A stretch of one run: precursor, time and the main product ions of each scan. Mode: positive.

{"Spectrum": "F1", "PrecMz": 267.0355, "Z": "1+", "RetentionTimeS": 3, "Mz": [73.0475, 91.0579, 211.0271, 225.0423, 227.0224, 229.0017, 240.9470, 247.0132, 248.9879, 250.9691, 251.0048, 252.9834, 265.0196, 267.0354], "rel": [999, 915, 56, 44, 118, 373, 71, 46, 40, 37, 74, 246, 189, 205]}

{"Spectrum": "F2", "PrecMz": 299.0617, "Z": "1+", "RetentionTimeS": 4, "Mz": [52.0033, 73.0477, 91.0578, 222.7795, 222.8008, 227.0414, 268.9985, 285.0281], "rel": [142, 259, 235, 189, 224, 260, 482, 999]}

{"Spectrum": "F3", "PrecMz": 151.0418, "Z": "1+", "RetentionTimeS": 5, "Mz": [67.0548, 73.0473, 75.0442, 81.0705, 91.0578, 93.0370, 93.0546, 95.0340, 95.0859, 105.0709, 109.1015, 151.0418], "rel": [274, 601, 417, 484, 526, 234, 557, 350, 659, 322, 313, 999]}

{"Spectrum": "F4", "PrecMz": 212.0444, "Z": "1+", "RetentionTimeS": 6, "Mz": [57.0079, 82.0607, 147.8966, 208.2645], "rel": [849, 873, 999, 980]}

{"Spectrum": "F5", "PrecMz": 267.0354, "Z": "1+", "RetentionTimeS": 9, "Mz": [73.0474, 91.0579, 211.0268, 225.0422, 227.0223, 229.0015, 240.9465, 247.0121, 248.9874, 250.9699, 251.0045, 252.9832, 265.0195, 267.0355], "rel": [999, 986, 76, 59, 92, 397, 65, 63, 45, 45, 79, 267, 210, 205]}

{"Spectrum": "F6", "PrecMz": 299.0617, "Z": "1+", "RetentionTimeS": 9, "Mz": [58.9448, 69.0356, 73.0472, 91.0579, 93.9081, 224.2150, 268.9986, 285.0287, 292.3378, 294.1990], "rel": [155, 170, 218, 304, 170, 238, 343, 999, 178, 176]}

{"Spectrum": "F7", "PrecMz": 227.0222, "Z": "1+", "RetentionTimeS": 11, "Mz": [83.0855, 172.2164, 217.9361, 217.9610], "rel": [305, 385, 999, 544]}

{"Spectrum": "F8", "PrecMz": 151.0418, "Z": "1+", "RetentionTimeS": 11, "Mz": [73.0472, 75.0266, 75.0440, 77.0237, 81.0704, 91.0577, 93.0367, 93.0546, 95.0859, 105.0701, 109.0650, 109.1013, 123.0805, 151.0418], "rel": [244, 220, 233, 148, 267, 188, 256, 357, 411, 173, 196, 267, 194, 999]}

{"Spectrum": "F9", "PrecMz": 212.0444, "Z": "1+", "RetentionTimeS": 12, "Mz": [103.9075, 204.8937, 212.0465], "rel": [894, 872, 999]}

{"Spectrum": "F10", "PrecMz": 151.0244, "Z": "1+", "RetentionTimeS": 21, "Mz": [67.0550, 69.0454, 81.0703, 95.0861, 97.0639, 105.0701, 107.0865, 109.0654, 109.1015, 117.9661, 123.0809, 123.1179, 124.0871, 151.0244], "rel": [235, 218, 376, 674, 331, 267, 299, 317, 285, 637, 310, 229, 330, 999]}

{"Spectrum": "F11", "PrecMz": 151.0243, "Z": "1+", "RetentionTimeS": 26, "Mz": [67.0553, 81.0704, 91.0582, 95.0495, 95.0863, 105.0708, 107.0860, 109.0655, 109.1018, 117.9667, 123.0812, 123.1177, 133.9386, 151.0243], "rel": [182, 237, 196, 168, 346, 247, 175, 495, 212, 286, 297, 167, 157, 999]}

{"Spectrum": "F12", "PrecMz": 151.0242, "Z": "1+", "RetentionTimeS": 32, "Mz": [73.0475, 81.0703, 91.0578, 95.0495, 95.0859, 107.0858, 109.0649, 109.1015, 116.9663, 117.9660, 120.0965, 123.0802, 151.0242], "rel": [157, 298, 180, 295, 334, 163, 238, 244, 267, 156, 151, 273, 999]}

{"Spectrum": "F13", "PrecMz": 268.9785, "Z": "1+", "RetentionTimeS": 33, "Mz": [141.1409, 154.9077, 222.8601, 243.0715, 265.0899, 266.9984, 268.9781], "rel": [16, 16, 29, 15, 15, 25, 999]}

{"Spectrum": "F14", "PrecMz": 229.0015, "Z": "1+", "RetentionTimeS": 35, "Mz": [82.9716, 90.1150, 107.1358, 210.9919, 221.2561, 229.0009], "rel": [45, 56, 51, 79, 97, 999]}

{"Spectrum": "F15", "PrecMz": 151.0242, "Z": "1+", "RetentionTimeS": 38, "Mz": [67.0876, 73.0472, 81.0704, 93.0701, 95.0493, 95.0859, 107.0859, 109.0650, 109.1015, 116.9667, 117.9660, 123.0808, 140.9807, 151.0240], "rel": [126, 147, 232, 194, 196, 371, 190, 268, 307, 166, 264, 176, 151, 999]}

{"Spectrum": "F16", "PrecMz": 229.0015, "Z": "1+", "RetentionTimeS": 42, "Mz": [57.0704, 77.0884, 134.8551, 172.0149, 186.9535, 194.8224, 229.0007], "rel": [52, 48, 50, 54, 72, 59, 999]}

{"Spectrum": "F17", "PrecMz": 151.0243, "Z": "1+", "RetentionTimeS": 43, "Mz": [67.0552, 81.0704, 95.0859, 105.0698, 117.9659, 123.0448, 123.0804, 151.0243], "rel": [150, 288, 416, 278, 239, 146, 239, 999]}

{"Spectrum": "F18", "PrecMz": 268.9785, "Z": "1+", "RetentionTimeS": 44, "Mz": [57.0706, 155.0607, 254.9641, 266.9986, 268.9780], "rel": [17, 16, 16, 29, 999]}

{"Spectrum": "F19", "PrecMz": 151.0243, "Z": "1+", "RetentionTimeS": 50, "Mz": [68.9829, 75.0264, 81.0702, 82.0143, 86.9933, 95.0856, 100.0248, 105.0035, 110.0089, 118.0352, 123.0139, 128.0193, 146.0297, 151.0239], "rel": [158, 32, 43, 182, 274, 48, 504, 289, 84, 349, 62, 999, 366, 84]}

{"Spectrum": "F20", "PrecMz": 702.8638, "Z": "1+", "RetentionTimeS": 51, "Mz": [90.9771, 158.9642, 226.9515, 362.9262], "rel": [697, 616, 999, 55]}

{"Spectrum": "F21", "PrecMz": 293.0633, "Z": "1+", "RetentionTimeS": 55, "Mz": [62.9822, 73.0290, 120.0035, 161.1286, 164.0291, 174.0135, 198.9270, 204.0239, 224.2506, 277.0741, 293.0616], "rel": [74, 56, 137, 170, 188, 125, 58, 64, 86, 53, 999]}

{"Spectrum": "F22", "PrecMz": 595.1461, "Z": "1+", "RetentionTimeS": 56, "Mz": [149.0141, 165.0094, 203.0520, 216.9322, 252.0774, 253.0816, 253.1516, 267.0454, 365.1053, 527.1589], "rel": [57, 53, 51, 101, 119, 105, 36, 143, 999, 539]}

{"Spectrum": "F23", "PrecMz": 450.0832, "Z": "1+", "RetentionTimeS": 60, "Mz": [185.0423, 203.0527, 365.1053], "rel": [119, 340, 999]}

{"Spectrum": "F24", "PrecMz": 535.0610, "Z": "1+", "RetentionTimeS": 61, "Mz": [107.9671, 185.0427, 203.0525, 216.7484, 216.7746, 303.3196, 365.1056], "rel": [43, 105, 262, 110, 45, 40, 999]}

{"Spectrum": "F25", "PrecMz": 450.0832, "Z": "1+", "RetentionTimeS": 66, "Mz": [138.8153, 185.0414, 203.0527, 303.3492, 365.1057], "rel": [51, 108, 399, 63, 999]}

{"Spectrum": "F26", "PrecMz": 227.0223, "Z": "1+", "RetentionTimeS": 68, "Mz": [69.0706, 70.0656, 75.0726, 84.0447, 86.0966, 223.8838, 227.0184], "rel": [155, 78, 88, 121, 90, 150, 999]}

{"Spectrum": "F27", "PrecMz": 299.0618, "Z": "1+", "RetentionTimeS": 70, "Mz": [84.0449, 101.0714, 122.0721, 140.0634, 169.9703, 201.1835, 202.9751, 221.2466, 221.2681, 283.0311, 285.0278, 299.0622], "rel": [143, 80, 58, 51, 51, 57, 48, 104, 48, 164, 171, 999]}

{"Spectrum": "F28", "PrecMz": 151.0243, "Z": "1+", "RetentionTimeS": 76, "Mz": [61.0112, 73.0474, 91.0579, 93.0370, 109.0650, 120.9406, 138.9510, 151.0241], "rel": [106, 565, 999, 30, 32, 37, 46, 103]}

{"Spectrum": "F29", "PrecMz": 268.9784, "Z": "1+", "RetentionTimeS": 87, "Mz": [137.0461, 220.2233, 266.9982, 268.9779], "rel": [93, 45, 37, 999]}

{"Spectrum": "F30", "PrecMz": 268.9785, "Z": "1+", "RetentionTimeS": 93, "Mz": [137.0461, 224.2552, 252.7713, 268.9783], "rel": [72, 24, 26, 999]}

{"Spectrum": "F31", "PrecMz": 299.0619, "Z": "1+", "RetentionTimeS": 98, "Mz": [60.9353, 73.0471, 91.0577, 118.8496, 167.0560, 167.7910, 180.0619, 190.8496, 224.2482, 268.9982, 283.0292, 285.0279, 299.0616], "rel": [50, 54, 96, 54, 60, 51, 52, 53, 57, 87, 248, 199, 999]}

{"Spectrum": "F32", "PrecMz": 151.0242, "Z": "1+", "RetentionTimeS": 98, "Mz": [73.0472, 81.0344, 91.0577, 95.0860, 116.9662, 151.0243], "rel": [639, 101, 999, 255, 111, 555]}

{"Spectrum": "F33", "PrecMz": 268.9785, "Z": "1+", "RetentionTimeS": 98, "Mz": [66.9575, 109.1251, 137.0459, 207.2186, 268.9781], "rel": [21, 23, 37, 24, 999]}

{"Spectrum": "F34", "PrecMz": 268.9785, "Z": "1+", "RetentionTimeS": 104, "Mz": [137.0457, 183.8100, 224.2382, 266.9989, 268.9780], "rel": [36, 21, 31, 38, 999]}

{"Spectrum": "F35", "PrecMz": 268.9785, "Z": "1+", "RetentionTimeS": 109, "Mz": [124.9931, 137.0465, 153.0860, 213.2121, 224.2385, 268.9780], "rel": [24, 40, 24, 28, 39, 999]}

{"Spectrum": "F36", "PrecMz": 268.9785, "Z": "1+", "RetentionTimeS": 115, "Mz": [54.8283, 64.7804, 69.5931, 73.8356, 79.1280, 142.3101, 224.2400, 268.9781], "rel": [27, 26, 20, 21, 26, 24, 30, 999]}

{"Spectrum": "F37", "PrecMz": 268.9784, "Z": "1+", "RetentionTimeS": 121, "Mz": [89.9009, 91.0583, 210.8728, 221.0303, 224.2230, 224.2448, 268.9776], "rel": [23, 22, 20, 22, 21, 28, 999]}

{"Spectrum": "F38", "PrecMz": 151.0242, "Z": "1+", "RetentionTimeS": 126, "Mz": [67.0548, 73.0475, 91.0581, 95.0859, 105.0702, 109.0657, 116.9665, 117.9663, 123.0806, 151.0243], "rel": [174, 256, 433, 150, 114, 222, 126, 139, 150, 999]}

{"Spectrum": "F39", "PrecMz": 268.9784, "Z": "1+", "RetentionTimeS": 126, "Mz": [158.8689, 224.2411, 253.9558, 268.9779], "rel": [25, 25, 31, 999]}

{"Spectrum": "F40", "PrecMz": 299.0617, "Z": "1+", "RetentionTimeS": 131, "Mz": [71.0412, 73.0474, 142.0054, 188.8697, 224.9988, 281.0540, 283.0277, 285.0274, 299.0617], "rel": [34, 42, 42, 37, 53, 37, 183, 119, 999]}

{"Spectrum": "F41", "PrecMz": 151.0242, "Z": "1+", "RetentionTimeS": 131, "Mz": [73.0474, 81.0707, 91.0580, 95.0862, 109.1013, 128.0198, 151.0240], "rel": [386, 197, 490, 245, 171, 180, 999]}

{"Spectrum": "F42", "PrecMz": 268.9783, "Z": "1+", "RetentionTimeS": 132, "Mz": [71.5877, 77.3418, 92.8318, 224.2327, 267.0012, 268.9778], "rel": [19, 18, 20, 35, 28, 999]}

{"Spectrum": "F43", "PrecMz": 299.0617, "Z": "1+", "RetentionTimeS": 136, "Mz": [56.0055, 224.2419, 281.0475, 283.0317, 285.0272, 299.0616], "rel": [49, 65, 70, 201, 171, 999]}

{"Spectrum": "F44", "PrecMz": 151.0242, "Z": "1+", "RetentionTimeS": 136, "Mz": [73.0476, 77.0490, 81.0704, 91.0577, 95.0860, 109.1014, 117.9663, 123.0805, 151.0241], "rel": [430, 191, 298, 563, 270, 254, 295, 448, 999]}

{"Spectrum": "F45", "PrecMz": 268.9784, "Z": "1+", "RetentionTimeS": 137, "Mz": [54.9849, 91.0564, 107.9041, 266.9989, 268.9781], "rel": [20, 20, 20, 28, 999]}

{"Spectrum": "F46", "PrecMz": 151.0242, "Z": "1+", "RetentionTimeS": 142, "Mz": [67.0545, 73.0471, 84.0655, 91.0577, 93.0371, 95.0861, 105.0698, 109.1008, 116.9661, 117.9664, 128.0196, 151.0243], "rel": [153, 266, 180, 444, 165, 190, 175, 149, 185, 375, 191, 999]}

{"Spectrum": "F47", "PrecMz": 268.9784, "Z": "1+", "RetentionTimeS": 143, "Mz": [73.0473, 164.9665, 224.2486, 254.9645, 266.9993, 268.9778], "rel": [28, 24, 46, 23, 32, 999]}

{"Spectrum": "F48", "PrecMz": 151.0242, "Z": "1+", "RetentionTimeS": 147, "Mz": [73.0475, 81.0704, 91.0577, 109.0649, 109.1019, 117.9669, 123.0810, 128.0189, 129.1682, 147.8912, 151.0241], "rel": [335, 209, 577, 398, 198, 299, 320, 209, 202, 229, 999]}

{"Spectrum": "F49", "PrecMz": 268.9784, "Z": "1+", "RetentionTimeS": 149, "Mz": [214.1585, 224.2383, 253.9573, 266.9998, 268.9779], "rel": [22, 39, 20, 21, 999]}

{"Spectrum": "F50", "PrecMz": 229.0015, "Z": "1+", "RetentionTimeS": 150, "Mz": [86.0997, 88.9576, 186.9542, 206.9631, 221.2645, 229.0011], "rel": [58, 59, 73, 59, 121, 999]}

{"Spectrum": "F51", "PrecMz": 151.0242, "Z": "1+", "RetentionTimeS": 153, "Mz": [73.0473, 74.0515, 80.0383, 91.0581, 95.0859, 117.9660, 123.0811, 128.0193, 151.0243], "rel": [329, 165, 150, 344, 245, 171, 198, 303, 999]}

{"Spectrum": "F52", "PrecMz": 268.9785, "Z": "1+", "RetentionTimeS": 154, "Mz": [63.0101, 69.0698, 95.9791, 224.2439, 268.9780], "rel": [21, 20, 23, 27, 999]}

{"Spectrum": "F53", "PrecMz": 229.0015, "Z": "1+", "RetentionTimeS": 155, "Mz": [53.0126, 55.9704, 106.9885, 108.0887, 137.9346, 186.9543, 221.2663, 229.0007], "rel": [58, 66, 64, 64, 59, 88, 153, 999]}

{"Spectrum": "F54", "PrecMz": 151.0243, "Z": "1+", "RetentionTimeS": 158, "Mz": [73.0473, 77.0362, 81.0703, 91.0576, 93.0366, 95.0863, 109.0652, 117.9662, 123.0805, 128.0192, 151.0246], "rel": [342, 163, 214, 530, 153, 244, 166, 223, 170, 173, 999]}

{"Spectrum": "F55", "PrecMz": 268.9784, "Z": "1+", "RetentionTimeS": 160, "Mz": [56.8299, 62.8387, 71.9858, 85.1896, 109.1537, 118.6043, 147.5087, 174.8596, 184.4946, 188.5224, 220.4057, 268.9781], "rel": [19, 21, 21, 20, 21, 19, 22, 19, 22, 25, 68, 999]}

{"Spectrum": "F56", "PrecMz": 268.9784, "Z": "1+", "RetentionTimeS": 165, "Mz": [63.0731, 154.8819, 266.7747, 268.9781], "rel": [19, 23, 20, 999]}

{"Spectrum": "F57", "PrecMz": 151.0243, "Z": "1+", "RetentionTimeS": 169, "Mz": [63.0737, 80.9459, 81.0703, 91.0578, 95.0859, 109.0651, 117.9669, 151.0247], "rel": [140, 135, 248, 232, 267, 140, 285, 999]}

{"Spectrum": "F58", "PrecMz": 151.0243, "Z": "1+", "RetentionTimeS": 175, "Mz": [50.0287, 73.0472, 81.0703, 91.0579, 95.0856, 105.0702, 117.9662, 128.0189, 140.9831, 151.0242], "rel": [147, 280, 202, 307, 175, 189, 238, 203, 186, 999]}

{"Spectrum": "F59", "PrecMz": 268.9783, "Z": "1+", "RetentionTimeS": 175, "Mz": [213.9244, 215.8921, 220.1958, 220.2166, 251.1590, 268.9779], "rel": [28, 21, 25, 39, 24, 999]}

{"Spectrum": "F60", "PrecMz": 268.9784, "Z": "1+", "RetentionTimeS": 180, "Mz": [118.9490, 224.2454, 266.9994, 268.9777], "rel": [24, 25, 29, 999]}

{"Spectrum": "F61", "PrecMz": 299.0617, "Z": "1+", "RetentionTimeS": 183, "Mz": [52.0159, 90.0212, 91.0579, 132.8439, 283.0307, 285.0287, 299.0617], "rel": [58, 62, 74, 57, 232, 184, 999]}

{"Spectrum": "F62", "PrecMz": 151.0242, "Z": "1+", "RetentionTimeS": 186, "Mz": [91.0580, 95.0860, 109.0650, 117.9660, 123.0804, 128.0197, 140.9832, 151.0243], "rel": [238, 433, 255, 343, 252, 232, 211, 999]}

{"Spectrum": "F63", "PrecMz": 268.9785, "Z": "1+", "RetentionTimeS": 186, "Mz": [107.1418, 108.8455, 163.1295, 268.9780], "rel": [21, 21, 27, 999]}

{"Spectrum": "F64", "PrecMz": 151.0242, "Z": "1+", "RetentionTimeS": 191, "Mz": [72.9378, 73.0476, 80.0396, 81.0703, 91.0577, 95.0497, 95.0857, 105.0699, 117.9669, 128.0190, 151.0241], "rel": [135, 154, 137, 185, 295, 135, 167, 140, 153, 144, 999]}

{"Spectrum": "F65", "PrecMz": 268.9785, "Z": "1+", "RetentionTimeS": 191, "Mz": [106.9815, 179.2008, 181.0984, 254.9634, 268.9781], "rel": [31, 29, 33, 37, 999]}

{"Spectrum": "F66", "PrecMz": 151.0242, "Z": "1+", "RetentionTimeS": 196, "Mz": [73.0473, 81.0704, 91.0581, 95.0495, 95.0867, 109.0651, 117.9665, 123.0808, 151.0246], "rel": [310, 248, 480, 296, 300, 343, 429, 310, 999]}

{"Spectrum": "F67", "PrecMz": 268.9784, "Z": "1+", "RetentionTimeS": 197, "Mz": [70.3162, 71.1314, 91.6830, 106.3990, 220.1976, 268.9779], "rel": [26, 28, 26, 28, 59, 999]}

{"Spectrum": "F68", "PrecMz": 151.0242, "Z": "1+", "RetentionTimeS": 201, "Mz": [81.0703, 81.9453, 91.0580, 95.0860, 105.0706, 109.0654, 128.0190, 151.0245], "rel": [205, 205, 232, 262, 286, 267, 228, 999]}

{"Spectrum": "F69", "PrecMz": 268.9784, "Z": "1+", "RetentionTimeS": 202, "Mz": [104.0522, 224.2322, 266.9986, 268.9778], "rel": [31, 40, 31, 999]}

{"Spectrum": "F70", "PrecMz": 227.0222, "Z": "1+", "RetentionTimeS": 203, "Mz": [59.0226, 86.0971, 90.9770], "rel": [474, 999, 631]}

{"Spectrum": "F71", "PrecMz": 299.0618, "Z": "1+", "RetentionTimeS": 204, "Mz": [95.0864, 123.9184, 156.0816, 223.8923, 283.0296, 285.0294, 299.0618], "rel": [54, 60, 70, 67, 200, 193, 999]}

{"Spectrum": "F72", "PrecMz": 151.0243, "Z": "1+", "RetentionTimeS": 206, "Mz": [50.9228, 55.0804, 73.0470, 81.0702, 89.8945, 95.0861, 117.9658, 134.0792, 151.0240], "rel": [190, 180, 246, 250, 177, 297, 305, 290, 999]}

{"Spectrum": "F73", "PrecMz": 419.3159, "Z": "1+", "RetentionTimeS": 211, "Mz": [57.0705, 71.0862, 85.1018, 149.0236], "rel": [507, 999, 501, 822]}

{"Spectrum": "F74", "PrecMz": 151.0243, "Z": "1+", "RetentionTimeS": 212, "Mz": [81.0708, 95.0862, 105.0701, 109.0651, 116.9659, 123.0808, 151.0243], "rel": [333, 211, 245, 484, 177, 258, 999]}

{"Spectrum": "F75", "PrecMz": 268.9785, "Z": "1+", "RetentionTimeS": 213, "Mz": [86.0896, 224.2439, 224.8341, 238.1947, 268.9780], "rel": [27, 35, 34, 32, 999]}

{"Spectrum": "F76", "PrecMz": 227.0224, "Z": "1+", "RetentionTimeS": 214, "Mz": [86.0971, 90.9773, 227.0184], "rel": [140, 229, 999]}

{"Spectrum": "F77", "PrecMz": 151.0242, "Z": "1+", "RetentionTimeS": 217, "Mz": [55.0844, 67.0704, 72.0259, 73.0473, 89.0598, 95.0865, 105.0695, 109.0651, 109.1019, 117.9660, 123.0805, 151.0251], "rel": [198, 189, 191, 325, 226, 223, 342, 350, 237, 221, 356, 999]}

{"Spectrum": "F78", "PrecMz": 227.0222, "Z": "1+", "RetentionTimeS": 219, "Mz": [57.0709, 69.0704, 86.0969, 90.9765, 107.9117, 164.9996, 183.1169, 203.9381, 210.9907, 220.8828, 224.2316, 227.0186], "rel": [100, 122, 175, 131, 96, 112, 117, 183, 109, 110, 164, 999]}

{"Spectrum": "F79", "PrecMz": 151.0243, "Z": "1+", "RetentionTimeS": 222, "Mz": [56.9972, 73.0802, 81.0701, 91.0575, 95.0862, 109.0648, 111.9332, 117.9659, 123.0806, 151.0238], "rel": [163, 151, 238, 225, 240, 261, 189, 202, 289, 999]}

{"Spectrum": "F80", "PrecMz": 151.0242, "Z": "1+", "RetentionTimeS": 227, "Mz": [73.0475, 81.0699, 95.0859, 100.9059, 105.0708, 109.0655, 117.9660, 128.0200, 140.0320, 151.0235], "rel": [191, 174, 282, 161, 205, 159, 340, 235, 243, 999]}

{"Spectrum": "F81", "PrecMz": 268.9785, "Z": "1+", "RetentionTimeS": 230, "Mz": [57.0459, 134.0335, 157.9853, 224.2258, 268.9782], "rel": [32, 27, 33, 38, 999]}

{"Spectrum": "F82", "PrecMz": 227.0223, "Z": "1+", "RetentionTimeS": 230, "Mz": [65.0063, 78.9349, 86.0967, 90.9773, 183.1156, 192.9628, 203.9386, 210.9904, 216.8951, 227.0184], "rel": [112, 118, 164, 173, 125, 119, 145, 115, 120, 999]}

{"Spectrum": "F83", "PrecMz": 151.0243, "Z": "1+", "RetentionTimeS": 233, "Mz": [50.9191, 73.0476, 75.0444, 81.0702, 81.0810, 95.0858, 105.0702, 109.0651, 117.9666, 122.8426, 123.0807, 128.0196, 140.9823, 151.0242], "rel": [160, 238, 156, 256, 183, 163, 220, 216, 212, 166, 262, 191, 171, 999]}

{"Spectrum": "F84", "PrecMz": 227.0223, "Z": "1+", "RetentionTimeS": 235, "Mz": [57.0707, 90.9774], "rel": [526, 999]}

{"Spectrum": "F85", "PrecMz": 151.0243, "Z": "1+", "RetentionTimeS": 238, "Mz": [67.0547, 69.8950, 81.0706, 91.0580, 95.0859, 105.0706, 117.9660, 123.0814, 140.9826, 151.0244], "rel": [228, 216, 281, 290, 243, 321, 280, 199, 205, 999]}

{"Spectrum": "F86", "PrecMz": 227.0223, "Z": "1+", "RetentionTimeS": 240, "Mz": [86.0965, 90.9767, 114.0916, 203.9381, 210.9916], "rel": [554, 979, 685, 860, 999]}

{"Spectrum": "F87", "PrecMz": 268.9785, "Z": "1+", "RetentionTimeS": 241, "Mz": [87.1113, 155.8579, 203.1718, 224.2280, 224.2511, 260.2774, 268.9780], "rel": [32, 31, 33, 42, 34, 32, 999]}

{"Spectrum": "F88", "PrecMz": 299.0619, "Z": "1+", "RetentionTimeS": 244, "Mz": [99.9403, 100.0098, 100.9659, 194.9885, 224.9912, 281.0539, 283.0302, 285.0280, 299.0616], "rel": [60, 52, 44, 58, 75, 95, 186, 138, 999]}

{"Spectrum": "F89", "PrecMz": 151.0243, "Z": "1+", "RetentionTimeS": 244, "Mz": [63.0118, 73.0475, 93.0547, 95.0862, 107.0423, 109.0655, 109.1020, 114.0020, 117.9658, 151.0241], "rel": [224, 201, 254, 329, 212, 322, 212, 200, 294, 999]}

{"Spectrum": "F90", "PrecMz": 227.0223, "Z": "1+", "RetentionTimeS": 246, "Mz": [63.9591, 86.0971, 90.9770, 112.0661, 210.9936, 216.8915, 227.0184], "rel": [145, 234, 277, 143, 158, 258, 999]}

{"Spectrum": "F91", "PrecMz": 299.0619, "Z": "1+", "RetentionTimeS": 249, "Mz": [224.2336, 260.0778, 281.0507, 283.0298, 292.0045, 299.0613], "rel": [105, 67, 73, 225, 66, 999]}

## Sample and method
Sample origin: Pleurocapsa sp. PCC 7327
Instrument: Q Exactive HF
Extract: methanol-water (4:1)
Material: cell pellet
Method: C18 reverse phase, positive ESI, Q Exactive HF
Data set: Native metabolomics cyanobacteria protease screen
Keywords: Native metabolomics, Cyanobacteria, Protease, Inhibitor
